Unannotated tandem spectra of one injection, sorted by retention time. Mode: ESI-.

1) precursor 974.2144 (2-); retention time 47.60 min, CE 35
ProductMz	I %
467.3972	100
468.3538	14
929.2573	6
505.4511	4
930.5287	4
579.3217	2
843.1498	2
887.6517	2

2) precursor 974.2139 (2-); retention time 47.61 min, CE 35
ProductMz	I %
467.2911	100
468.3506	15
929.2371	10
505.4047	7
955.3749	4

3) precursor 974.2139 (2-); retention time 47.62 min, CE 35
ProductMz	I %
468.3535	100
467.3835	95
605.2099	57
956.6562	37
1298.8224	36
930.4732	31
563.3430	19
798.5096	18
505.4658	14
507.5295	10

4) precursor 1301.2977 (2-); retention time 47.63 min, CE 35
ProductMz	I %
1257.2664	100
967.4945	57
691.4108	54

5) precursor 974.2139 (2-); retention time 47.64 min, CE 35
ProductMz	I %
468.3854	100
467.3006	92
930.3927	24
799.5185	24
505.4749	15
957.4422	11
469.2375	10
432.3554	9
549.2523	9
888.7171	8

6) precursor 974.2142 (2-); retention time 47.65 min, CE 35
ProductMz	I %
468.3503	100
605.3088	93
467.3969	89
1299.1638	31
1210.7021	30
930.3057	22
956.5732	21
431.1525	13
461.3721	12
812.4044	12

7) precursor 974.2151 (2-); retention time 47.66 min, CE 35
ProductMz	I %
468.3610	100
605.3521	84
467.3127	71
799.4877	60
930.2150	56
1300.0349	47
931.4019	36
798.4732	35
957.6245	32
606.2045	31

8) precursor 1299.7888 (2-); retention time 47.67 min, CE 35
ProductMz	I %
473.4534	100
605.6285	60

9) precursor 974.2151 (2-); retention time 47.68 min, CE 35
ProductMz	I %
605.2337	100
325.0660	54
799.6856	51
931.3571	37
957.2520	26
805.3206	18
506.3849	15
945.2723	15
759.1472	13
563.5327	13

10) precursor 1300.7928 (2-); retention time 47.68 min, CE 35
ProductMz	I %
606.2975	100
605.2242	84
1211.7648	27
1255.6672	12
1214.2100	7
1213.5251	4

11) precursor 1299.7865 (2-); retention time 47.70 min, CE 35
ProductMz	I %
605.2703	100
1254.8660	33
1281.7622	29
1210.3191	27

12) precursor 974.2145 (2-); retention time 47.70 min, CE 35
ProductMz	I %
325.1781	100
605.4020	74
799.3780	55
957.5001	55
931.4050	51
469.2322	28
377.4944	15
675.7480	14
831.5335	14
418.3659	10

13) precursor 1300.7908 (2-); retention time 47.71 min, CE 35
ProductMz	I %
606.3263	100
605.3036	98
1211.8529	24
649.8618	16
1255.6613	16
1256.3887	10
474.2727	5
563.4196	4
564.5961	4
648.5719	3

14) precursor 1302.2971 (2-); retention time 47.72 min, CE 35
ProductMz	I %
1079.7717	100

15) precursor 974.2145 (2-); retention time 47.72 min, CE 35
ProductMz	I %
605.3094	100
699.4554	55
325.2756	54
957.2708	46
799.4312	39
783.4868	29
607.3094	17
931.6602	13
326.1849	12
800.8643	9

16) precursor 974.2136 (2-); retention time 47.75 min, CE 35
ProductMz	I %
325.3329	100
605.2830	25
800.6463	23
958.7063	14
782.9562	13
957.5257	13
667.0718	9
607.3135	9
799.3005	7
655.3923	5

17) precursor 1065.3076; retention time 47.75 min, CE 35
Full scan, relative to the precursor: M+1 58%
ProductMz	I %
889.7318	100

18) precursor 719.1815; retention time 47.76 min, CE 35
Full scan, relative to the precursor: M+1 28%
ProductMz	I %
675.2044	100
633.3787	10
701.3509	4

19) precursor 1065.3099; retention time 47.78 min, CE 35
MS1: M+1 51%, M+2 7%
ProductMz	I %
700.8881	100

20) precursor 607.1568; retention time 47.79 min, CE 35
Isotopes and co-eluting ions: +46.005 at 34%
ProductMz	I %
270.0705	100
269.0648	100
564.2704	56
474.2084	42
565.2551	31
546.2719	24
271.1476	20
475.2559	19
473.2032	14
547.3388	10

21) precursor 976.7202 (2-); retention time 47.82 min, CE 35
ProductMz	I %
932.7770	100
325.2652	18
326.3824	12

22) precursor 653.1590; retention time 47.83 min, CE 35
ProductMz	I %
609.0596	100
606.3687	68
577.1716	65
608.3185	64
521.5179	63
484.9858	56
573.5278	50
611.1111	40
491.2333	31
327.1160	29

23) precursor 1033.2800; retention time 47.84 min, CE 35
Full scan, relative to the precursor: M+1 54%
ProductMz	I %
1013.0476	100
1013.9485	11
857.0720	6
605.3861	4
771.2128	4

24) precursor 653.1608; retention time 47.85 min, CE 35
ProductMz	I %
521.5203	100
609.5183	94
533.7401	87
635.0779	76
608.2371	70
616.3394	54
509.3299	50
206.2027	48
365.4381	26
319.1637	25

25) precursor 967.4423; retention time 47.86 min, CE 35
ProductMz	I %
791.8207	100
836.0816	16

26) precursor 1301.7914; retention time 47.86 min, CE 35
ProductMz	I %
605.1606	100
606.2333	93
607.2927	74
1212.9764	51
1279.2648	30
1256.8765	29
650.8291	12
649.8157	9
649.1451	7

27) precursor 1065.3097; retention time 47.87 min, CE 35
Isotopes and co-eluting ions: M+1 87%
ProductMz	I %
728.2642	100

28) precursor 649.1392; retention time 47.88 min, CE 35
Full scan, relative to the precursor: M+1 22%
ProductMz	I %
605.3361	100

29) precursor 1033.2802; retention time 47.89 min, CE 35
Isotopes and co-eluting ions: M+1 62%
ProductMz	I %
1013.0743	100
993.1565	43
955.6233	16
1001.4493	10
721.0216	8
988.9325	6
1014.3080	6
664.4033	4
900.4591	2

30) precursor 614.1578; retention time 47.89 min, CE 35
ProductMz	I %
595.3668	100
437.4661	38
596.5242	33
305.1418	21
438.5166	14
481.5016	13
535.5792	10
495.5806	7
554.4180	7
463.3494	5

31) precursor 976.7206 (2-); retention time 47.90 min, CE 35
ProductMz	I %
650.9868	100
606.4865	79
326.4473	60
859.9408	55
537.5717	46
958.6314	30
325.4282	19

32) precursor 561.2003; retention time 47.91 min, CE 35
ProductMz	I %
501.3076	100
400.1420	31

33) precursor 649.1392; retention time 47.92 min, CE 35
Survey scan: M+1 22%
ProductMz	I %
605.2545	100

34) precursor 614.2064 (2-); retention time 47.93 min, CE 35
ProductMz	I %
595.6068	100
437.3068	66
305.0359	16
569.2469	16
419.2153	14
201.3305	13
553.5223	12
551.0340	8
401.0984	7
174.9295	2

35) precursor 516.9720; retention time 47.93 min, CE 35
ProductMz	I %
269.2311	100

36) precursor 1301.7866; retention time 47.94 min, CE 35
ProductMz	I %
1257.1465	100
606.3625	65
1212.7206	37

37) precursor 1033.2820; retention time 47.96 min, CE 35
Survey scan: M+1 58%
ProductMz	I %
599.5634	100

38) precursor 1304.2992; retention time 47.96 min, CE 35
ProductMz	I %
972.2333	100
1283.7781	69
608.3242	31

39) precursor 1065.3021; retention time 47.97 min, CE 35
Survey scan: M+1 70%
ProductMz	I %
1046.1356	100
890.3816	31
1022.2966	18

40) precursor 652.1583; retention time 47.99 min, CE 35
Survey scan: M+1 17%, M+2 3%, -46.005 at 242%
ProductMz	I %
608.2910	100
571.5469	11
489.3964	8
563.8671	7
455.0291	5
605.6529	5
398.2953	5
569.5257	4
634.5129	3
562.3513	3

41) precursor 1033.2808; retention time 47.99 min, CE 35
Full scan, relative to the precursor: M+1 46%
ProductMz	I %
1014.5924	100
774.4422	86
695.3641	50
973.9611	44
989.5962	11

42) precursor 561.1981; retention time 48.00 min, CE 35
ProductMz	I %
483.5191	100
543.6462	53
218.1001	51
253.1729	36
357.2084	20

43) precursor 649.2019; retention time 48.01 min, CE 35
ProductMz	I %
605.2886	100

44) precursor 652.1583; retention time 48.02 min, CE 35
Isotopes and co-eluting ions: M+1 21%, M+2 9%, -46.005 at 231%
ProductMz	I %
608.3455	100
606.1802	13
609.5599	4
398.2927	4
573.6350	4
591.3073	4
532.2623	3
314.9188	3
589.4965	3
496.4115	2

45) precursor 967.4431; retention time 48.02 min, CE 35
ProductMz	I %
723.5660	100
537.4868	75
931.7213	73
875.2044	49
660.1569	27
949.3547	18
605.5334	16
622.3828	14
597.2747	13
789.5039	12

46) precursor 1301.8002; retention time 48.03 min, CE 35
ProductMz	I %
605.2807	100
607.2561	91
606.1819	76
1256.8257	40
1212.9888	31
1211.9702	16
1170.6550	10
648.4685	5
474.0829	5
444.4785	3

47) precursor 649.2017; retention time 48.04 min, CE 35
ProductMz	I %
605.2977	100

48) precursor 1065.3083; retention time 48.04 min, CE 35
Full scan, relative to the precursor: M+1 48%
ProductMz	I %
1031.6384	100
649.7829	100
591.5448	100

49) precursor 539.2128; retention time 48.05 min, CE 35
ProductMz	I %
521.5804	100
431.1681	60
330.4639	46
377.5209	29

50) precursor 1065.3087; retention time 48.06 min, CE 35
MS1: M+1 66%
ProductMz	I %
891.6998	100
477.3483	96
885.0901	28

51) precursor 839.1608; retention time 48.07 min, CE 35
ProductMz	I %
538.3867	100
676.3733	25
661.6036	24
777.4404	23

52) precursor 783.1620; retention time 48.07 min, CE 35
ProductMz	I %
692.5861	100
764.5960	86
667.5638	76
763.0654	67
708.0701	61
702.3024	56
286.1883	56
645.0971	53
520.4731	31
650.6657	31

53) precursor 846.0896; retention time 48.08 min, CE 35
ProductMz	I %
443.3759	100
405.5176	48
742.9405	37
827.4521	29

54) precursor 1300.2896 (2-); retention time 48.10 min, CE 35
ProductMz	I %
933.0558	100
605.2687	38

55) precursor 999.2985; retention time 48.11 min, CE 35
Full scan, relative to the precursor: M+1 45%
ProductMz	I %
823.2621	100
846.4468	44
559.4313	40
879.4247	21
877.1511	14
299.2288	9
736.4608	9
605.5004	7

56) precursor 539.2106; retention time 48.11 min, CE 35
ProductMz	I %
377.2306	100
161.0439	70
461.2098	35
407.1773	32
319.3937	30
175.0490	24
521.4655	21

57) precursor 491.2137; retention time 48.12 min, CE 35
ProductMz	I %
473.2313	100
174.9813	57
431.2035	41
411.4511	20
315.2895	19
263.1704	12
358.2891	10
335.1404	7
299.1200	7
429.3368	6

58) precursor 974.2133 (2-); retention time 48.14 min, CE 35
ProductMz	I %
696.8443	100
797.1872	91
679.4096	90
761.4246	87
878.0331	82
956.6732	66
883.5695	47
976.7751	33
473.6284	33
929.5613	31

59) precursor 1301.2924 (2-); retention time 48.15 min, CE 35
ProductMz	I %
605.2374	100
606.2473	88
1211.7444	22
1255.9819	20
648.7532	8
1255.3459	7
649.8469	7
563.2490	5
564.1993	2
473.2102	2

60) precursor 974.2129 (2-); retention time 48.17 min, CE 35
ProductMz	I %
811.2825	100
956.4656	93
485.0116	50
955.5361	41
564.4578	38
680.6686	29
842.0242	25
647.9942	22
678.5883	20
428.0242	19

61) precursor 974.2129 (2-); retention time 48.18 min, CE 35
ProductMz	I %
954.3000	100
939.7278	97
794.2094	85
458.3143	71
799.1807	68
697.2135	41
935.4143	22

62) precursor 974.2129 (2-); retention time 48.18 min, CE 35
ProductMz	I %
1299.9546	100
605.2333	98
1298.9327	66
606.3824	44
648.8699	27
799.4625	8
1255.6375	8
650.0257	7
1210.9342	6
1212.0277	5

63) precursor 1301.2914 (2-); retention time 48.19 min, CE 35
ProductMz	I %
605.2233	100
606.3008	87
1211.8501	32
1256.1343	18
649.1545	10
649.8997	8
1255.3674	7
563.3019	5
564.4805	4
473.1677	4

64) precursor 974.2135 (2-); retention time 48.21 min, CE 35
ProductMz	I %
1299.0167	100
605.2986	81
648.8993	10
955.5657	9
1254.8717	9
930.4848	5
956.7888	3
625.4733	3
951.7644	3
939.2641	3

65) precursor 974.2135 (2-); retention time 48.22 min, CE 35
ProductMz	I %
605.2461	100
1299.8811	95
1298.9072	81
606.2349	46
648.7557	32
1254.9294	9
563.2723	8
650.0037	8
931.3830	5
952.2200	4

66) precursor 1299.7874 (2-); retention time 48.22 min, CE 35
ProductMz	I %
605.3613	100
1254.9434	32
649.0941	9
1168.6565	5
443.2993	4
563.0028	2

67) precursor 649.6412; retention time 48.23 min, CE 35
ProductMz	I %
605.2672	100

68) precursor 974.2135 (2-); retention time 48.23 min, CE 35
ProductMz	I %
1300.8882	100
605.2492	73
606.3489	41
1299.7572	35
325.1762	31
1298.8950	18
648.8540	17
799.5676	16
607.3291	15
650.1381	14

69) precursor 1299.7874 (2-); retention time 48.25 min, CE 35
ProductMz	I %
605.2396	100
1210.8918	25
1255.0389	21
648.9951	21
473.3690	6
545.2411	2

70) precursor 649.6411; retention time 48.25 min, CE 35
ProductMz	I %
605.2724	100

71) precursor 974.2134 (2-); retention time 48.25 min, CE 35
ProductMz	I %
605.2727	100
1299.9850	99
1298.8694	47
606.1987	43
649.0264	31
1301.0697	25
325.2707	22
650.0694	19
607.2977	18
1257.2097	11

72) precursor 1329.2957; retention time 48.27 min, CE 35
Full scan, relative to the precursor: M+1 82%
ProductMz	I %
1311.2156	100
448.4032	52

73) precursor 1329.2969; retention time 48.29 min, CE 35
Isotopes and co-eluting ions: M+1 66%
ProductMz	I %
841.8392	100
1167.3716	24

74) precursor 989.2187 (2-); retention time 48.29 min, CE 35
ProductMz	I %
900.4170	100
944.6321	81
339.3232	62
813.5729	58
1553.5333	56
943.6702	54
605.1266	53
434.4247	44
721.5619	33
869.4989	30

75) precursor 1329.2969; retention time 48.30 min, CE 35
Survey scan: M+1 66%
ProductMz	I %
605.0889	100
575.2930	34

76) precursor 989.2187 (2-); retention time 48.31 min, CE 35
ProductMz	I %
971.6331	100
945.7009	57
1299.1204	42
945.0647	41
604.7556	37
927.4755	28
605.4789	24
339.2228	22
489.5500	22
813.6265	19

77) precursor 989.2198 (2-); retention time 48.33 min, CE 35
ProductMz	I %
883.3926	100
689.2805	91
845.7523	80
781.5417	78
812.5421	77
926.5959	69
339.4017	60
648.4510	55
813.6257	49
970.2792	46

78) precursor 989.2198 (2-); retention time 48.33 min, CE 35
ProductMz	I %
971.1057	100
827.2277	92
605.0981	89
699.9896	80
577.0543	61
945.6923	57
337.1300	55
885.8737	53
959.5667	45
629.2870	45

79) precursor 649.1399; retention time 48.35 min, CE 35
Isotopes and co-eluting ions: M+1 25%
ProductMz	I %
606.2872	100
632.2130	24
607.2465	18
605.6176	16
633.2667	5
614.2460	4
547.4108	3
474.3519	3
588.3874	2
519.2145	2

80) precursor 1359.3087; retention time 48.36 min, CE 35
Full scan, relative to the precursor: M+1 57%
ProductMz	I %
679.2325	100
1047.6329	87

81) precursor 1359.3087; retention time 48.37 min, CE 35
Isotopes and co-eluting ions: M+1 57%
ProductMz	I %
635.4224	100
1314.4856	43
1183.9546	39
1039.2289	25
1239.2405	22
678.6372	6

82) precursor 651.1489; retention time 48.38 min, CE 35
ProductMz	I %
632.3292	100
315.1227	48
607.3113	42
300.3758	30
519.2144	30
606.3613	27
614.1722	25
357.0334	25
473.5646	23
547.2271	23

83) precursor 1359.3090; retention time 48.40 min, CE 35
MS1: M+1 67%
ProductMz	I %
1311.6323	100
788.0569	36

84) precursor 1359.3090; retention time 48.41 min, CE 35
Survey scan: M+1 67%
ProductMz	I %
635.4058	100
636.4351	17
1315.9070	16
680.0410	13
1272.3586	9
594.1222	9
1328.7167	5
504.1718	4

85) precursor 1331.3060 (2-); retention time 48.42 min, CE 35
ProductMz	I %
1312.1002	100
1243.8972	56
1155.1896	32

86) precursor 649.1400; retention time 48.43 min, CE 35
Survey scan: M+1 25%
ProductMz	I %
605.2503	100
631.4141	9
630.7366	6
613.2228	3

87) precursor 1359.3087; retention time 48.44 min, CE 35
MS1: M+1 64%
ProductMz	I %
636.3475	100
635.2086	99
679.5636	18
1315.7346	13
576.5403	6
1271.7732	5
461.3905	4
620.0911	4
474.3777	3

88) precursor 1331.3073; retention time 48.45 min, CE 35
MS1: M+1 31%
ProductMz	I %
1311.9678	100
636.2192	51
679.1844	34
635.3823	32
605.4357	29
1119.5063	27
1286.3754	21
1287.5566	12
678.5233	11
1298.6774	5

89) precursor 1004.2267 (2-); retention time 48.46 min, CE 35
ProductMz	I %
828.7736	100
960.4441	36
977.3633	26
914.8615	24
827.5385	24
986.6919	22
807.0220	21
801.4342	19
353.5649	15
842.2708	14

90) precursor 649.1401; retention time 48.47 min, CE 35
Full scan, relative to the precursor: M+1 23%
ProductMz	I %
605.2527	100
631.2635	10
630.2618	5
524.4380	2

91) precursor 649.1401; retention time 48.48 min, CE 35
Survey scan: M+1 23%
ProductMz	I %
632.2723	100
606.1830	86
631.3107	46
605.2519	27
473.4702	20
525.1782	18
571.2698	17
613.1323	16
587.0493	13
614.4638	13

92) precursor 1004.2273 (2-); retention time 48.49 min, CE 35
ProductMz	I %
827.5369	100
828.5652	67
982.4238	28
744.4907	21
661.4467	20
679.4191	18
403.3171	16
980.5721	14
959.2252	14
576.0459	12

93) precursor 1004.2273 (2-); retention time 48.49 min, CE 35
ProductMz	I %
828.5643	100
960.4467	99
986.5798	66
566.2197	33
778.0737	32
636.6906	25
645.5695	25
841.6699	24
576.2728	20
842.4884	19

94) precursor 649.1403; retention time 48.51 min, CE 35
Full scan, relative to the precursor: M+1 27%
ProductMz	I %
631.3694	100
632.3408	45
605.2690	20
572.2770	17
606.3784	17
473.3945	15
613.6581	15
622.3369	15
587.5882	14
610.9688	11

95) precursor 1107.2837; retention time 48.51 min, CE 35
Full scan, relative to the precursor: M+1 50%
ProductMz	I %
1087.0336	100
833.5619	70
1089.8081	67
667.3409	61
1061.6537	60
1070.6014	47
837.5458	41
949.5920	40
585.6989	37
748.7076	35

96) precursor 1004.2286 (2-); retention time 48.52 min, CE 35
ProductMz	I %
827.5981	100
828.5253	73
985.4232	47
661.6073	33
915.5959	31
665.5999	25
826.8669	23
883.6799	20
811.3881	19
383.2046	18

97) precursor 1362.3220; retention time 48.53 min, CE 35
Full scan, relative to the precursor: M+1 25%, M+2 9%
ProductMz	I %
742.2638	100

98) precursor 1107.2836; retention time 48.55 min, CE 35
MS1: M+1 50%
ProductMz	I %
1087.0835	100
744.1349	35
660.8401	32
657.5589	32
1062.2683	28
896.1779	27
1089.4182	27
904.4385	26
488.0348	25
779.3677	23

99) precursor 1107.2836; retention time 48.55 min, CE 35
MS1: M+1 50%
ProductMz	I %
1064.1278	100
1059.3417	80
1064.8434	76
1089.0449	71
637.5387	59
932.5482	58
966.3121	56
667.3549	56
1089.7017	55
1048.5431	54

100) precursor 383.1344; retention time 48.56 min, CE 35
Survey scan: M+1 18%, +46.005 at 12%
ProductMz	I %
179.0106	100
163.9875	24

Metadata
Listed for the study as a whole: Petroselinum crispum, blank sample
MS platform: LTQ-FT (Thermo Fisher Scientific)
Run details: tissue: shoot; organism: Petroselinum crispum; treatment: cultivation shelf grown; cultivar: Paramount
Study: LC-MS analysis of parsley
